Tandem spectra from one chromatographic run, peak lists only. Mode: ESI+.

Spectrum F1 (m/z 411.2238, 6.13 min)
105.0305 / 4, 107.0828 / 6, 149.0578 / 7, 197.0066 / 8, 215.0186 / 11, 233.0740 / 9, 243.0851 / 4, 245.0650 / 4, 247.0763 / 4, 261.0932 / 5, 294.2332 / 8, 371.2038 / 7, 409.2497 / 6, 411.2248 / 100.

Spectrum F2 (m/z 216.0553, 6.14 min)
56.9630 / 6, 77.0359 / 12, 95.0458 / 15, 105.0311 / 87, 106.0429 / 9, 153.0190 / 5, 160.9867 / 27, 171.0272 / 6, 178.9968 / 53, 179.9991 / 5, 189.0366 / 6, 197.0074 / 100, 199.0947 / 5, 201.0368 / 5.

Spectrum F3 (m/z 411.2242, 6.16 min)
84.0788 / 22, 130.0818 / 13, 147.1092 / 8, 215.0156 / 7, 233.0708 / 11, 247.0757 / 10, 337.1930 / 6, 355.2076 / 25, 371.1770 / 9, 373.2154 / 43, 391.2268 / 11, 409.2451 / 7, 409.3302 / 9, 411.2227 / 100.

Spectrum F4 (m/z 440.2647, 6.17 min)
105.0314 / 7, 149.0564 / 7, 155.0075 / 11, 261.0937 / 6, 268.2537 / 10, 285.0575 / 5, 299.2512 / 38, 337.1952 / 6, 355.2065 / 46, 356.2084 / 8, 371.2035 / 8, 373.2164 / 100, 374.2171 / 19, 391.2276 / 27.

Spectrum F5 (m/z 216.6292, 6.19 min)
77.0359 / 12, 95.0829 / 11, 105.0332 / 45, 121.0257 / 13, 160.9882 / 19, 171.0275 / 11, 178.9977 / 50, 186.1032 / 13, 187.1114 / 13, 196.1154 / 17, 197.0070 / 100, 199.0591 / 14, 213.0737 / 12, 215.0166 / 97.

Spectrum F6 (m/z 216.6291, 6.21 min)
77.0354 / 10, 95.0485 / 10, 105.0314 / 56, 160.9868 / 20, 178.9967 / 40, 185.0405 / 11, 187.0593 / 10, 187.1138 / 12, 189.0392 / 17, 197.0066 / 68, 198.0147 / 10, 199.0606 / 10, 203.0549 / 12, 215.0170 / 100.

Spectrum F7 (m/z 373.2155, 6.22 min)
105.0307 / 27, 109.0971 / 3, 121.0973 / 3, 149.0553 / 100, 150.0589 / 5, 215.0183 / 3, 249.0539 / 3, 311.1818 / 3, 337.1901 / 5, 355.2055 / 12, 356.2088 / 3, 371.1781 / 10, 371.2641 / 37, 373.2159 / 20.

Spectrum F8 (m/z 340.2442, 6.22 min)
105.0296 / 59, 109.0948 / 6, 129.0673 / 6, 149.0551 / 5, 163.0709 / 36, 197.0061 / 8, 215.0190 / 11, 331.1664 / 7, 337.0917 / 9, 338.0983 / 100, 338.1970 / 6, 338.2243 / 7, 338.2708 / 5, 340.2488 / 12.

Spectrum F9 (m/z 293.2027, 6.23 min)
93.0663 / 11, 95.0453 / 34, 95.0840 / 11, 107.0468 / 14, 131.0810 / 16, 149.0918 / 19, 151.1078 / 100, 197.0069 / 25, 215.0153 / 21, 233.0650 / 12, 247.0732 / 11, 278.2025 / 11, 291.1826 / 10, 293.2014 / 30.

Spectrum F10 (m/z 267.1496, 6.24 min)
81.0687 / 6, 84.9566 / 7, 93.0658 / 5, 144.9848 / 6, 158.1849 / 5, 178.9977 / 14, 197.0059 / 11, 199.0165 / 6, 215.0157 / 41, 249.1398 / 23, 250.1422 / 8, 265.1328 / 11, 267.1493 / 100.

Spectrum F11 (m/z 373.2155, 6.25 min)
95.0458 / 3, 105.0285 / 10, 149.0558 / 100, 150.0584 / 9, 177.1244 / 3, 231.0478 / 5, 247.0777 / 4, 249.0585 / 10, 311.1803 / 8, 329.1932 / 5, 347.2000 / 3, 353.1797 / 4, 371.2025 / 3, 371.2660 / 49.

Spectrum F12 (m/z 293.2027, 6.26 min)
95.0467 / 38, 105.0293 / 12, 135.0759 / 9, 145.0959 / 10, 151.1074 / 100, 165.1214 / 10, 178.9960 / 13, 192.9951 / 9, 197.0066 / 20, 215.0181 / 27, 233.0670 / 11, 247.0746 / 9, 291.1794 / 9, 293.2027 / 27.

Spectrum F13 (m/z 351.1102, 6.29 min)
165.0864 / 3, 197.0069 / 3, 215.0160 / 5, 215.0524 / 4, 229.0690 / 5, 231.0822 / 3, 233.0683 / 7, 247.0797 / 14, 311.1808 / 7, 312.1832 / 4, 329.1889 / 7, 349.1835 / 9, 349.2252 / 6, 351.1111 / 100.

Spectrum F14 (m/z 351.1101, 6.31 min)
105.0293 / 2, 119.0453 / 2, 215.0581 / 2, 247.0802 / 3, 277.1219 / 3, 293.1679 / 3, 311.1818 / 4, 312.1847 / 2, 329.1922 / 8, 330.1948 / 2, 333.1963 / 2, 349.1796 / 3, 349.2222 / 2, 351.1096 / 100.

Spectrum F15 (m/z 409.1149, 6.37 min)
135.1129 / 6, 209.0653 / 9, 245.0652 / 6, 285.0629 / 6, 329.1896 / 9, 351.1035 / 9, 353.1945 / 6, 365.1479 / 7, 369.1312 / 12, 387.1393 / 14, 405.1497 / 33, 407.1607 / 7, 407.2275 / 6, 409.1143 / 100.

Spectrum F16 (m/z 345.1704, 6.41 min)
95.0468 / 3, 105.0304 / 59, 106.0355 / 3, 163.0706 / 31, 164.0730 / 6, 203.0509 / 3, 207.0499 / 3, 209.0623 / 5, 215.0189 / 6, 215.0401 / 8, 233.0487 / 18, 289.1103 / 65, 290.1145 / 4, 345.1695 / 100.

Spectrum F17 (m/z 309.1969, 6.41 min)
105.0308 / 18, 105.0659 / 5, 107.0821 / 6, 123.0404 / 16, 149.0533 / 6, 163.0712 / 6, 165.0864 / 100, 166.0885 / 7, 179.1038 / 13, 193.1166 / 57, 194.1192 / 7, 197.0056 / 6, 215.0190 / 10, 307.1994 / 7.

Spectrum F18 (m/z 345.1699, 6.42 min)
95.0461 / 5, 95.0834 / 5, 105.0301 / 97, 106.0323 / 7, 163.0716 / 79, 164.0730 / 8, 178.9960 / 6, 215.0186 / 6, 215.0403 / 12, 233.0478 / 16, 285.0523 / 8, 289.1100 / 55, 307.1531 / 5, 345.1694 / 100.

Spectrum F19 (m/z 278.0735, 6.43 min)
77.0365 / 11, 95.0472 / 16, 105.0299 / 81, 113.0532 / 12, 145.0115 / 13, 149.0550 / 35, 160.9853 / 15, 163.0235 / 44, 178.9952 / 33, 181.0330 / 30, 197.0079 / 69, 215.0164 / 100, 234.9455 / 12, 267.0444 / 12.

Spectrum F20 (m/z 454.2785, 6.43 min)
98.9829 / 9, 155.0065 / 15, 239.2303 / 3, 282.2704 / 14, 313.2646 / 100, 314.2673 / 18, 315.2745 / 4, 365.1555 / 3, 387.1377 / 7, 405.1486 / 20, 406.1520 / 6, 423.1597 / 9, 447.1743 / 5, 451.2909 / 4.

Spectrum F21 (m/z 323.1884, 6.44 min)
98.9796 / 2, 109.0013 / 10, 136.9955 / 100, 137.9971 / 3, 155.0057 / 14, 167.0796 / 3, 197.0060 / 2, 211.0659 / 6, 215.0188 / 5, 223.0686 / 3.

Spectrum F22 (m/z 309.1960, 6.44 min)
95.0831 / 4, 105.0310 / 17, 123.0378 / 5, 149.0541 / 7, 151.1066 / 6, 163.0716 / 7, 165.0868 / 100, 166.0903 / 10, 178.9976 / 6, 179.1012 / 19, 193.1173 / 10, 197.0077 / 4, 215.0165 / 7, 291.1860 / 5.

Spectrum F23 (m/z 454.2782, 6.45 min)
95.0823 / 7, 98.9812 / 6, 109.0974 / 5, 121.0955 / 3, 155.0066 / 12, 173.0163 / 4, 282.2684 / 9, 283.2761 / 3, 313.2642 / 100, 314.2686 / 23, 387.1428 / 5, 405.1456 / 16, 423.1601 / 6, 451.2994 / 3.

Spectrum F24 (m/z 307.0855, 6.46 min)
105.0299 / 28, 109.0261 / 6, 109.0970 / 8, 149.0559 / 8, 151.1091 / 6, 163.0689 / 15, 165.0864 / 100, 179.1002 / 19, 193.1166 / 9, 215.0215 / 6, 228.9736 / 6, 260.1952 / 6, 288.1859 / 15, 305.1465 / 6.

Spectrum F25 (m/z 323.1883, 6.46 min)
98.9815 / 3, 109.0021 / 12, 136.9959 / 100, 137.9984 / 4, 138.9737 / 2, 155.0058 / 12, 156.9851 / 4, 197.0081 / 2, 211.0655 / 3, 215.0150 / 3, 223.0706 / 2.

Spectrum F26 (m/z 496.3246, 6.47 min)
86.0932 / 5, 104.1036 / 28, 124.9969 / 7, 149.0560 / 5, 163.0706 / 5, 184.0675 / 100, 185.0716 / 6, 233.0708 / 5, 258.1049 / 6, 261.1015 / 8, 313.2630 / 6, 337.0949 / 5, 405.1537 / 7, 496.3242 / 23.

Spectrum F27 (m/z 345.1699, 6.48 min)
95.0460 / 6, 105.0304 / 100, 109.0982 / 4, 163.0717 / 76, 164.0746 / 9, 233.0511 / 10, 235.0261 / 18, 289.1092 / 20, 291.0875 / 19, 299.3090 / 4, 345.1715 / 31.

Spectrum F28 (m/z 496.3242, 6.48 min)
86.0941 / 4, 104.1038 / 23, 105.1067 / 2, 124.9972 / 6, 184.0679 / 100, 185.0702 / 7, 261.1032 / 3, 313.2654 / 4, 337.0973 / 2, 405.1470 / 3, 447.1680 / 3, 478.3099 / 5, 494.2777 / 2, 496.3249 / 16.

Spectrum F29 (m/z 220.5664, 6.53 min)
77.0365 / 12, 95.0455 / 15, 105.0305 / 61, 106.0338 / 6, 116.9971 / 6, 160.9855 / 20, 165.9897 / 3, 178.9960 / 40, 180.0028 / 5, 197.0063 / 62, 198.0098 / 8, 215.0159 / 100, 216.0223 / 4, 217.0191 / 3.

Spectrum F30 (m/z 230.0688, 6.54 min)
77.0363 / 5, 95.0462 / 11, 105.0305 / 74, 106.0345 / 4, 116.9992 / 3, 160.9863 / 17, 178.9959 / 44, 183.9997 / 3, 197.0065 / 71, 198.0110 / 3, 215.0164 / 100, 216.0209 / 4.

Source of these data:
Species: Homo sapiens
Acquired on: impact
Run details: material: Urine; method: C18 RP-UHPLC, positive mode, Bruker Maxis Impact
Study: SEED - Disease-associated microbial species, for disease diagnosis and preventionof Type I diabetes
